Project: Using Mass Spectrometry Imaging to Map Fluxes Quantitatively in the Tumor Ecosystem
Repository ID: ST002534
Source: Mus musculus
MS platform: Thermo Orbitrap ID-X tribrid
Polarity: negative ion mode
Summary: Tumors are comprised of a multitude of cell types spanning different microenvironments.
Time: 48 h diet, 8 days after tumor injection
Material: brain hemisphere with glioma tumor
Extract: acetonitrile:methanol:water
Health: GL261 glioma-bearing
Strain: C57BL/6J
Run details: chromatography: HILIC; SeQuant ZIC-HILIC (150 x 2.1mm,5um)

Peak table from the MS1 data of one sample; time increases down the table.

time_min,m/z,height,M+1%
6.62,174.033,2.4e4,-
6.62,174.031,2.0e4,-
6.62,174.051,2.0e4,-
6.62,174.028,1.8e4,-
6.62,349.089,1.3e4,-
6.62,174.054,1.2e4,-
6.62,161.046,1.0e4,-
6.62,75.962,1.0e4,-
6.62,174.098,7.4e3,-
6.62,173.983,7.4e3,-
6.62,131.035,7.3e3,-
6.62,357.108,7.0e3,-
6.62,729.188,7.0e3,-
6.62,154.012,6.9e3,-
6.62,121.029,6.3e3,-
6.62,174.009,4.5e3,-
6.62,273.966,4.4e3,-
6.62,133.027,4.1e3,-
6.62,96.993,4.1e3,-
6.62,174.017,4.0e3,-
6.62,93.019,3.8e3,-
6.62,100.986,3.5e3,-
6.62,167.036,3.3e3,-
6.62,70.030,2.8e3,-
6.65,102.055,3.1e4,-
6.65,96.969,1.8e4,-
6.65,87.009,5.4e3,-
6.65,174.021,3.5e3,-
6.65,87.045,2.4e3,-
6.67,177.040,3.0e4,-
6.67,382.550,1.8e4,36
6.67,104.034,8.3e3,-
6.67,99.008,5.8e3,-
6.67,343.093,3.6e3,-
6.67,118.918,3.0e3,-
6.70,766.112,2.6e4,20
6.70,171.003,7.6e3,-
6.70,166.029,4.7e3,-
6.70,90.028,4.5e3,-
6.70,125.900,1.9e3,-
